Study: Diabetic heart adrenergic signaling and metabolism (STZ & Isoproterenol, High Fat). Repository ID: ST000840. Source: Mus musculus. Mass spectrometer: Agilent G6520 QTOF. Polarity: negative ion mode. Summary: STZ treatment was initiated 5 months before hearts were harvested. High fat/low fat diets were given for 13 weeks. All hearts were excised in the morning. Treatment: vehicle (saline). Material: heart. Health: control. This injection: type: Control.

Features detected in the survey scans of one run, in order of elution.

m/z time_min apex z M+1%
370.941 9.63 2.2e3 - -
282.237 9.63 9.3e2 - -
847.453 9.63 8.5e2 - -
451.832 9.63 8.5e2 - -
484.914 9.63 8.1e2 - -
287.916 9.65 2.4e3 - -
400.850 9.65 1.8e3 - -
335.921 9.65 1.5e3 - -
138.934 9.65 8.6e2 - -
159.092 9.67 1.3e3 - -
832.544 9.67 1.1e3 - -
285.086 9.67 1.1e3 - -
303.216 9.67 9.0e2 - -
524.277 9.68 4.4e3 1 33
246.966 9.68 1.9e3 - -
965.966 9.68 1.8e3 - -
546.260 9.68 1.5e3 - -
229.957 9.68 1.0e3 - -
385.863 9.68 1.0e3 - -
286.876 9.70 3.0e3 - -
204.958 9.70 2.0e3 - -
334.881 9.70 1.8e3 - -
345.874 9.70 1.6e3 - -
410.803 9.70 1.5e3 - -
198.952 9.70 1.5e3 - -
200.117 9.70 1.1e3 - -
204.903 9.70 1.1e3 - -
142.011 9.70 9.2e2 - -
395.882 9.70 8.6e2 - -
329.232 9.70 7.9e2 - -
248.882 9.72 2.2e3 - -
162.950 9.72 2.2e3 - -
544.246 9.72 1.5e3 - -
393.878 9.72 1.5e3 - -
288.874 9.72 1.4e3 - -
769.459 9.72 1.3e3 1 58
222.921 9.72 1.3e3 - -
465.094 9.72 1.1e3 - -
354.841 9.72 9.0e2 - -
784.455 9.73 1.1e3 - -
272.072 9.73 9.9e2 - -
375.912 9.73 9.8e2 - -
247.033 9.73 9.1e2 - -
453.834 9.73 8.5e2 - -
294.889 9.75 3.3e3 - -
180.997 9.75 2.0e3 - -
306.839 9.75 1.7e3 - -
289.916 9.75 1.5e3 - -
829.470 9.75 1.4e3 1 62
344.834 9.75 1.4e3 - -
525.283 9.75 1.3e3 - -
801.440 9.75 9.4e2 - -
387.868 9.75 9.3e2 - -
458.807 9.75 9.1e2 - -
327.907 9.77 1.8e3 - -
154.935 9.77 1.2e3 - -
270.929 9.77 1.2e3 - -
784.462 9.77 1.2e3 - -
765.497 9.77 9.6e2 - -
204.900 9.77 8.2e2 - -
405.833 9.77 8.1e2 - -
352.846 9.78 2.3e3 - -
327.216 9.78 1.4e3 - -
231.968 9.78 1.3e3 - -
392.837 9.78 1.2e3 - -
412.799 9.78 8.8e2 - -
822.444 9.78 8.7e2 - -
116.959 9.80 3.4e3 - -
180.916 9.80 3.2e3 - -
164.968 9.80 1.8e3 - -
182.913 9.80 1.3e3 - -
165.999 9.80 1.2e3 - -
285.081 9.80 8.5e2 - -
872.513 9.80 8.3e2 - -
271.966 9.80 8.0e2 - -
370.944 9.80 8.0e2 - -
429.106 9.82 2.0e3 - -
208.010 9.82 1.3e3 - -
347.874 9.82 1.3e3 - -
844.497 9.82 1.1e3 - -
271.961 9.82 9.4e2 - -
329.909 9.83 1.2e3 - -
82.021 9.83 1.0e3 - -
298.826 9.83 9.0e2 - -
810.469 9.83 8.9e2 - -
74.019 9.85 1.5e3 - -
402.790 9.85 1.1e3 - -
346.832 9.85 1.0e3 - -
249.028 9.85 1.0e3 - -
251.018 9.85 8.9e2 - -
223.954 9.85 8.6e2 - -
120.031 9.85 8.2e2 - -
153.018 9.87 3.0e3 - -
238.872 9.87 2.7e3 - -
186.026 9.87 1.0e3 - -
362.802 9.87 9.8e2 - -
364.796 9.87 9.5e2 - -
637.183 9.87 8.6e2 - -
207.057 9.88 2.9e3 - -
304.842 9.88 2.3e3 - -
180.994 9.88 1.8e3 - -
347.879 9.88 1.3e3 - -
260.832 9.90 1.0e3 - -
256.221 9.90 9.9e2 - -
296.829 9.90 8.3e2 - -
161.983 9.92 2.4e3 - -
210.974 9.92 8.7e2 - -
258.834 9.93 3.3e3 - -
200.877 9.93 2.3e3 - -
240.869 9.93 1.7e3 - -
821.440 9.95 1.2e3 - -
233.990 9.95 1.2e3 - -
152.928 9.95 1.0e3 - -
133.042 9.95 8.7e2 - -
241.916 9.95 7.9e2 - -
176.033 9.97 4.2e3 - -
188.993 9.97 3.5e3 - -
198.881 9.97 3.4e3 - -
306.837 9.97 1.0e3 - -
258.976 9.98 8.8e2 - -
670.557 10.00 1.0e3 - -
574.472 10.00 9.5e2 - -
118.964 10.00 8.8e2 - -
256.837 10.02 3.3e3 - -
316.791 10.02 1.4e3 - -
314.793 10.02 1.0e3 - -
269.961 10.03 9.4e2 - -
819.547 10.05 1.4e3 - -
884.500 10.05 1.2e3 - -
890.511 10.05 9.7e2 - -
629.523 10.05 8.4e2 - -
132.039 10.05 8.2e2 - -
250.821 10.07 1.9e3 - -
248.823 10.07 1.2e3 - -
190.991 10.07 1.1e3 - -
204.998 10.07 8.7e2 - -
256.224 10.07 8.2e2 - -
113.027 10.08 3.4e3 - -
357.823 10.08 1.4e3 - -
750.498 10.08 1.1e3 - -
519.087 10.08 1.0e3 - -
359.821 10.08 8.6e2 - -
848.452 10.10 9.7e2 - -
114.012 10.11 3.0e3 - -
252.818 10.11 9.5e2 - -
861.505 10.11 8.2e2 - -
628.518 10.13 1.4e3 - -
896.548 10.13 1.0e3 - -
248.825 10.15 1.4e3 - -
635.183 10.15 1.3e3 - -
656.545 10.15 1.0e3 - -
806.449 10.15 7.9e2 1 73
181.997 10.16 2.0e3 - -
132.910 10.16 1.3e3 - -
110.064 10.18 1.8e3 - -
316.788 10.18 9.6e2 - -
832.535 10.18 8.0e2 - -
155.055 10.20 4.2e3 - -
325.019 10.20 1.2e3 - -
271.983 10.20 8.6e2 - -
792.538 10.20 8.1e2 - -
359.818 10.20 7.9e2 - -
137.026 10.21 1.2e3 - -
797.508 10.21 1.1e3 - -
861.497 10.21 8.0e2 - -
355.825 10.23 1.3e3 - -
274.037 10.23 8.4e2 - -
249.025 10.25 1.2e3 - -
746.483 10.25 1.1e3 - -
880.393 10.25 9.6e2 - -
235.026 10.26 4.2e3 - -
441.113 10.26 4.1e3 - -
984.442 10.26 1.8e3 - -
360.108 10.26 1.3e3 - -
172.946 10.26 1.2e3 - -
750.488 10.26 8.7e2 - -
162.828 10.26 8.0e2 - -
214.031 10.28 2.7e3 - -
794.519 10.28 1.8e3 - -
765.508 10.28 1.3e3 - -
469.081 10.28 9.6e2 - -
637.181 10.28 8.0e2 - -
134.887 10.30 4.3e3 - -
847.460 10.30 1.3e3 - -
367.226 10.30 1.3e3 - -
324.747 10.30 1.1e3 - -
136.883 10.31 1.9e3 - -
328.741 10.31 1.8e3 3 35
444.654 10.31 1.8e3 - -
210.830 10.31 1.6e3 - -
500.615 10.31 1.3e3 - -
135.021 10.31 1.1e3 - -
265.119 10.31 8.6e2 - -
443.111 10.33 2.0e3 - -
325.015 10.33 1.2e3 - -
564.563 10.33 8.3e2 - -
150.877 10.35 4.3e3 - -
232.104 10.35 2.5e3 - -
421.207 10.35 2.2e3 - -
326.743 10.35 2.2e3 - -
